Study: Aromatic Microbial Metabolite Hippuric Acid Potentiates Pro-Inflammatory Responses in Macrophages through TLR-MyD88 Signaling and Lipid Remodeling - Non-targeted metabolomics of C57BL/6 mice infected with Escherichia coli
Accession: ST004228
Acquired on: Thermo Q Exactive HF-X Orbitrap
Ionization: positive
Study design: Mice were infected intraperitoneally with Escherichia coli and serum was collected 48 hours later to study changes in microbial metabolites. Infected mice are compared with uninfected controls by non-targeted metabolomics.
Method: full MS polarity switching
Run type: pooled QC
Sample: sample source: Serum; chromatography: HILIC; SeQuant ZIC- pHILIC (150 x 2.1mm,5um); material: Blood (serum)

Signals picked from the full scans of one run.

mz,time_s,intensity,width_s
202.1080,198,2.2e6,20
99.0444,198,7.0e5,15
117.0550,198,6.9e5,11
229.0824,198,4.5e5,10
182.0817,198,4.4e5,17
240.0719,198,4.3e5,16
324.0922,198,4.2e5,13
178.0868,198,3.4e5,15
184.0974,199,1.1e6,19
136.0761,199,1.1e6,15
74.0603,199,8.8e5,15
55.0288,199,5.6e5,20
323.1817,199,4.5e5,16
55.0292,199,4.5e5,19
168.0330,200,6.9e5,16
137.0462,200,5.5e5,16
81.0338,200,5.3e5,13
326.3787,200,3.6e5,40
202.1865,200,2.8e5,29
331.1554,200,2.7e5,9
113.0349,201,4.0e6,13
242.1004,201,1.4e6,18
332.1516,201,1.0e6,11
246.1149,201,7.2e5,18
53.0231,201,5.3e5,108
53.0235,201,4.4e5,108
126.0223,202,6.0e5,13
220.1127,202,4.7e5,16
212.1023,203,7.0e5,18
220.1136,203,4.7e5,10
203.1109,203,3.1e5,22
173.0675,206,5.0e6,12
144.9826,206,8.1e5,118
280.1549,206,4.9e5,17
213.0952,206,3.5e5,34
171.1497,207,6.1e6,13
130.0615,207,6.0e5,13
171.1133,208,5.7e6,54
313.1763,208,5.4e5,147
112.0509,208,4.3e5,13
61.0400,209,1.6e6,37
286.1039,209,5.6e5,12
87.0556,209,4.6e5,17
168.1235,210,5.7e6,33
232.1549,210,3.5e6,4
154.0615,210,6.2e5,13
220.1369,210,5.7e5,27
172.1530,210,5.4e5,26
318.1361,210,4.9e5,21
239.1396,211,6.4e6,66
614.3468,214,2.7e5,38
171.0769,216,3.6e6,25
240.1024,216,9.3e5,18
150.1129,216,4.2e5,19
140.0346,217,3.3e5,16
283.1042,217,3.0e5,21
146.0816,218,1.6e6,26
151.0619,218,8.6e5,17
241.0937,218,3.3e5,15
276.1963,219,5.3e5,113
176.0711,219,5.1e5,13
383.2183,219,3.3e5,112
245.1502,221,7.8e5,63
120.0659,221,4.3e5,21
86.0603,223,2.1e6,31
256.1661,223,4.3e5,119
240.1429,225,8.7e5,102
193.1341,225,6.2e5,114
156.0659,226,3.4e5,13
130.0867,227,9.5e5,12
85.0287,227,4.1e5,26
128.0710,227,3.5e5,53
212.0900,228,4.4e5,33
239.1396,229,6.6e6,13
152.1286,229,2.7e6,150
139.0428,229,1.2e6,19
174.0766,229,3.3e5,19
245.0960,229,3.3e5,12
58.0378,229,3.3e5,22
58.0383,229,3.0e5,24
114.0554,230,5.9e6,12
141.1139,230,4.8e6,42
377.1463,230,4.6e5,20
173.1653,230,2.9e5,122
152.0380,231,3.6e5,11
139.0506,233,6.3e6,17
137.0462,233,7.3e5,15
61.0400,236,2.0e6,38
251.0781,236,7.0e5,16
257.1137,236,6.5e5,18
315.1590,236,3.5e5,44
241.0590,236,2.6e5,11
114.0916,237,4.5e6,22
122.0815,237,2.2e6,100
149.0813,237,5.2e5,16
213.0953,237,3.9e5,38
166.1079,238,9.9e5,19
113.0601,238,7.4e5,20
250.0715,238,3.5e5,20
215.1396,239,6.0e5,11
114.1281,240,2.6e5,15
268.1046,242,5.9e6,17
168.1235,242,5.5e6,9
160.1337,242,7.8e5,44
270.3160,242,2.8e5,42
342.2029,242,2.8e5,65
141.0663,243,6.3e6,6
172.1336,243,1.8e6,157
136.0622,243,1.2e6,17
199.1698,243,5.3e5,113
214.0997,243,4.2e5,86
112.0509,244,1.3e6,17
130.0867,244,9.4e5,16
258.1090,244,7.2e5,17
175.1082,244,3.7e5,13
114.0629,245,5.0e5,11
195.1232,246,6.0e6,4
111.0556,246,3.2e5,86
220.1185,247,6.1e6,24
152.1285,247,2.8e6,27
131.0455,247,6.2e5,17
210.1342,248,1.1e6,22
118.0866,249,4.3e6,10
95.0607,249,1.2e6,24
186.0766,249,9.0e5,17
184.0585,249,3.8e5,15
239.1395,251,5.9e6,38
258.1705,251,2.3e6,17
194.1181,251,8.1e5,110
259.0793,251,4.0e5,13
212.1032,251,3.9e5,19
195.1232,252,6.4e6,19
168.1235,252,5.8e6,12
141.1138,252,5.1e6,13
130.0866,252,7.7e5,10
303.0716,252,4.1e5,20
352.1985,253,3.3e5,16
112.0873,254,5.6e5,119
88.0396,254,3.6e5,31
118.0866,255,3.8e6,7
141.1139,256,4.9e6,11
137.0812,256,2.7e6,4
227.1256,257,4.7e6,11
115.0635,257,3.2e6,18
473.1927,257,4.3e5,12
136.0486,257,3.5e5,19
181.0534,258,1.4e6,24
154.1077,258,1.4e6,4
317.1002,258,7.9e5,18
193.0884,258,5.2e5,13
345.0876,258,5.2e5,25
431.0981,258,3.2e5,18
194.0851,260,6.0e6,7
118.0502,260,2.5e6,22
325.1546,260,1.2e6,16
194.0487,260,1.1e6,26
325.1400,260,3.6e5,10
300.1989,260,3.2e5,7
118.0866,261,3.7e6,21
114.0689,261,2.2e6,8
114.0768,261,1.0e6,12
208.0994,261,5.4e5,16
114.0733,261,4.5e5,8
168.1235,262,5.7e6,11
210.1149,262,3.2e6,12
146.1179,262,6.8e5,22
283.1406,262,3.0e5,17
209.1185,263,8.0e5,12
242.1140,263,5.7e5,24
267.1725,263,3.6e5,122
276.1811,263,3.3e5,29
194.0851,264,5.8e6,11
253.1447,264,1.9e6,17
126.0666,264,1.6e6,19
115.0868,264,1.2e6,24
340.1778,264,7.5e5,15
101.0408,264,7.4e5,13
191.0779,264,6.8e5,15
76.0395,264,5.5e5,19
243.1834,264,4.1e5,16
250.1403,264,2.8e5,12
201.0933,265,5.8e5,16
127.0565,265,4.1e5,16
137.0777,265,3.3e5,9
354.1744,265,3.3e5,10
237.1145,266,5.3e6,15
236.1182,266,1.1e6,17
219.1040,266,6.5e5,17
137.0271,266,5.4e5,28
104.1073,267,4.9e6,18
398.2006,267,6.1e5,15
145.0671,267,3.6e5,13
397.2043,267,3.3e5,15
480.2787,267,2.9e5,18
166.0728,269,1.7e6,6
64.0161,269,2.8e5,25
138.0553,270,1.6e6,33
259.0965,270,1.3e6,15
130.0867,270,7.6e5,15
112.0760,270,6.1e5,17
137.0839,270,6.0e5,13
381.1740,270,5.0e5,18
394.1999,270,4.7e5,12
251.1289,270,4.4e5,20
137.0849,270,4.4e5,8
238.1178,270,4.1e5,19
258.1001,270,3.5e5,13
258.0816,271,1.1e6,22
447.1822,271,5.6e5,15
139.0855,271,5.1e5,17
281.1477,271,3.8e5,10
526.2936,271,3.7e5,13
104.1073,272,3.3e6,4
263.1302,272,2.0e6,16
102.0634,272,6.0e5,17
82.0654,272,3.8e5,18
111.0669,272,3.4e5,106
71.0494,273,3.1e6,11
384.2041,273,2.7e6,19
186.0937,273,6.4e5,20
424.2038,273,6.3e5,16
533.3264,273,3.4e5,13
478.2937,273,3.2e5,16
168.1235,274,5.7e6,13
280.1444,274,4.0e6,17
303.1227,274,4.0e6,16
158.1180,274,2.5e6,24
297.1709,274,1.4e6,16
262.1338,274,5.2e5,15
442.2268,274,3.8e5,16
271.0929,274,2.7e5,19
298.1673,275,6.2e6,15
89.0600,275,1.4e6,29
302.1263,275,9.2e5,16
383.2078,275,6.7e5,19
80.0497,275,5.8e5,20
245.1196,275,5.8e5,17
215.1091,275,3.6e5,13
115.0756,275,3.4e5,20
266.1411,275,2.8e5,20
264.1335,275,2.8e5,15
114.0916,276,4.3e6,49
130.0503,276,2.9e6,6
159.0632,276,1.9e6,17
239.1065,276,1.6e6,31
160.0972,276,1.6e6,18
252.1254,276,1.2e6,21
257.0852,276,3.0e5,21
195.1232,278,6.1e6,18
194.0851,278,4.9e6,10
425.2002,278,1.1e6,17
528.2635,278,3.6e5,16
161.0925,278,3.5e5,19
281.1477,278,3.3e5,7
130.0867,279,9.1e5,16
55.1479,279,4.9e5,15
402.1412,279,4.1e5,20
55.1484,279,3.4e5,15
217.1188,279,3.2e5,22
57.8146,279,3.2e5,13
166.0728,280,5.4e6,12
141.1138,280,5.3e6,12
104.1073,280,4.0e6,8
312.1829,280,5.9e5,27
518.3232,280,5.2e5,16
494.3250,280,4.3e5,13
266.1240,280,3.4e5,9
295.1564,280,2.9e5,24
173.0674,281,6.6e5,17
155.1071,281,3.4e5,13
85.0287,281,3.3e5,25
205.0995,281,3.1e5,6
187.1082,281,2.7e5,13
130.0503,282,5.5e6,6
229.1552,282,4.0e6,16
197.1137,282,2.9e6,7
84.0447,282,4.7e5,9
190.0827,283,1.0e6,13
113.0349,283,6.4e5,17
168.1235,284,5.7e6,7
141.1138,285,4.6e6,6
118.0866,285,3.1e6,8
229.1552,287,5.0e6,24
76.0759,288,2.1e6,6
195.1232,289,6.0e6,4
173.0789,289,6.8e5,26
194.0850,290,1.4e6,10
62.0369,291,2.5e6,8
230.1585,291,6.4e5,30
103.0698,292,4.4e5,22
121.0748,293,1.1e6,12
104.0709,294,4.9e6,13
137.0461,294,3.3e6,6
118.0865,294,2.8e6,7
61.0435,294,1.3e6,8
61.0365,294,1.1e6,7
78.0664,294,5.4e5,25
121.0630,294,3.3e5,8
122.0756,296,3.9e6,12
121.0610,296,6.0e5,6
62.0370,297,3.2e6,15
121.0752,297,1.4e6,4
122.0693,299,2.4e6,24
217.1051,299,9.9e5,13
194.1180,299,4.2e5,15
226.0827,300,2.0e6,25
325.1544,300,4.4e5,22
120.0812,301,6.3e6,6
62.0433,301,4.1e6,7
423.1835,301,4.3e5,54
339.1416,301,4.2e5,16
61.0437,303,1.5e6,9
61.0361,303,1.2e6,20
61.0372,303,1.1e6,8
129.1049,303,8.1e5,6
149.0238,305,3.8e6,6
62.0434,305,3.4e6,8
103.0545,305,1.0e6,6
61.0447,305,7.3e5,5
176.1140,306,4.3e6,6
159.0281,306,6.2e5,18
104.1073,307,6.2e6,12
86.0967,307,4.8e5,14
198.0878,308,6.1e6,11
240.1096,308,9.5e5,20
250.1052,308,6.2e5,18
195.1233,309,6.2e6,8
168.1235,309,5.0e6,8
166.0804,309,4.5e5,27
141.1139,310,4.0e6,9
194.0850,310,2.5e6,14
171.1132,311,5.3e6,12
62.0434,311,2.4e6,6
121.0757,311,5.4e5,8
58.0655,311,3.5e5,15
61.0439,312,8.1e5,17
88.0760,315,4.1e6,12
302.1252,315,2.4e6,16
166.1025,315,3.7e5,18
312.1524,315,3.5e5,18
301.1400,315,2.8e5,17
122.0814,316,1.1e6,17
207.1133,317,4.6e5,21
114.0729,318,2.6e5,19
131.0495,319,1.8e6,19
149.0601,319,1.5e6,21
163.1332,319,7.1e5,55
58.0655,319,5.7e5,19
190.0867,319,3.2e5,21
194.0850,320,5.1e6,10
88.0759,320,4.2e6,18
118.0654,320,1.9e6,20
160.2010,320,1.3e6,15
404.2185,320,1.0e6,23
298.1150,320,6.5e5,17
377.1745,320,6.1e5,19
133.0862,320,5.4e5,76
123.0556,320,4.1e5,23
151.1445,320,3.7e5,14
399.2512,320,3.5e5,60
266.1520,320,3.5e5,14
148.0608,320,2.7e5,19
166.0826,321,2.0e6,20
111.0814,321,1.1e6,20
128.1016,321,9.1e5,20
169.2574,321,8.4e5,17
66.1156,321,7.1e5,25
166.0732,321,6.5e5,14
188.0686,321,4.3e5,20
93.0701,321,3.7e5,21
176.1092,321,3.4e5,9
85.1388,321,3.2e5,8
189.0874,323,4.8e6,7
130.0502,323,4.3e6,11
107.0494,323,1.8e6,24
331.1656,323,7.6e5,14
86.1294,323,3.9e5,20
105.0702,323,2.8e5,17
166.0917,324,1.2e6,17
166.0689,324,5.8e5,14
153.0663,324,4.7e5,24
154.1078,324,4.0e5,27
166.0775,324,3.2e5,21
197.1137,324,2.9e5,18
149.0237,325,5.6e6,7
194.0850,325,5.6e6,5
175.1106,325,2.6e6,21
137.0812,325,1.1e6,33
84.1262,325,7.8e5,26
167.0839,325,7.6e5,21
145.1056,325,7.1e5,28
221.0926,325,4.7e5,27
107.0706,325,4.3e5,29
212.1015,325,3.0e5,18
91.0545,326,1.9e6,15
166.0908,326,1.7e6,20
68.1297,326,1.1e6,19
166.0736,326,5.1e5,10
364.1936,326,2.8e5,20
193.0952,326,2.7e5,15
